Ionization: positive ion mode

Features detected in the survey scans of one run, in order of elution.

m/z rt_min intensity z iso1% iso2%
822.6 125.61 1.9e5 - - -
955.2 125.61 1.9e5 - - -
597.2 125.65 4.0e5 - - -
524.5 125.65 3.1e5 - - -
1274.4 125.65 3.0e5 - - -
1203.3 125.65 2.5e5 - - -
916.2 125.65 2.5e5 - - -
880.6 125.65 2.2e5 - - -
852.5 125.65 2.1e5 - - -
871.8 125.65 2.1e5 - - -
694.7 125.65 2.0e5 - - -
1068.7 125.65 2.0e5 - - -
1116.4 125.65 1.9e5 1 105 -
1290.7 125.69 4.1e5 - - -
581.4 125.69 3.0e5 - - -
816.0 125.69 2.9e5 - - -
878.9 125.69 2.9e5 - - -
889.4 125.69 2.8e5 - - -
621.2 125.69 2.2e5 - - -
983.5 125.69 2.0e5 - - -
862.0 125.69 1.9e5 - - -
1189.3 125.74 3.7e5 - - -
648.4 125.74 3.4e5 - - -
742.9 125.74 3.2e5 - - -
446.1 125.74 2.6e5 - - -
1017.2 125.74 2.4e5 - - -
531.5 125.74 2.3e5 - - -
737.6 125.74 2.2e5 - - -
745.2 125.74 2.0e5 - - -
527.4 125.74 1.9e5 - - -
930.0 125.74 1.9e5 - - -
465.0 125.79 4.0e5 - - -
582.0 125.79 3.8e5 - - -
670.1 125.79 3.8e5 - - -
689.2 125.79 3.3e5 - - -
692.6 125.79 3.2e5 1 54 -
896.1 125.79 3.0e5 - - -
672.1 125.79 2.9e5 - - -
820.6 125.79 2.9e5 - - -
732.5 125.79 2.8e5 - - -
1032.1 125.79 2.0e5 - - -
736.1 125.79 1.9e5 - - -
608.3 125.83 3.8e5 - - -
701.2 125.83 3.8e5 - - -
952.1 125.83 3.8e5 1 55 -
705.9 125.83 3.5e5 - - -
814.9 125.83 3.4e5 - - -
650.6 125.83 3.4e5 - - -
708.0 125.83 3.3e5 - - -
727.4 125.83 3.2e5 - - -
780.9 125.83 3.1e5 1 64 -
797.7 125.83 3.1e5 - - -
925.9 125.83 2.9e5 - - -
626.6 125.83 2.7e5 - - -
832.0 125.83 2.7e5 - - -
652.4 125.83 2.6e5 - - -
824.6 125.83 2.6e5 1 73 -
868.6 125.83 2.2e5 - - -
585.3 125.87 4.0e5 - - -
561.5 125.87 3.8e5 - - -
607.3 125.87 3.7e5 - - -
1021.6 125.87 3.7e5 1 63 -
947.3 125.87 3.3e5 - - -
354.5 125.87 3.3e5 - - -
818.7 125.87 3.0e5 - - -
1197.7 125.87 2.8e5 - - -
845.5 125.87 2.5e5 - - -
1200.9 125.87 1.9e5 1 119 -
1175.5 125.87 1.9e5 - - -
1153.6 125.87 1.8e5 - - -
851.9 125.92 3.9e5 1 77 -
804.0 125.92 3.2e5 - - -
598.1 125.92 3.1e5 - - -
671.1 125.92 3.0e5 - - -
821.7 125.92 2.8e5 - - -
626.0 125.92 2.8e5 - - -
834.6 125.92 2.2e5 - - -
676.7 125.92 2.2e5 - - -
599.2 125.92 2.1e5 - - -
746.6 125.92 2.0e5 - - -
729.6 125.92 2.0e5 - - -
841.5 125.92 1.9e5 - - -
733.9 125.92 1.9e5 - - -
648.7 125.96 4.2e5 - - -
951.4 125.96 3.9e5 - - -
625.0 125.96 3.4e5 - - -
813.0 125.96 3.2e5 - - -
402.3 125.96 3.2e5 - - -
707.5 125.96 3.0e5 - - -
888.8 125.96 2.7e5 - - -
664.7 125.96 2.7e5 - - -
725.6 125.96 2.6e5 - - -
889.9 125.96 2.6e5 - - -
690.5 125.96 2.4e5 - - -
1169.1 125.96 2.4e5 - - -
933.5 125.96 2.2e5 - - -
1273.7 125.96 2.1e5 - - -
906.2 126.00 4.2e5 - - -
760.2 126.00 4.0e5 - - -
817.6 126.00 4.0e5 - - -
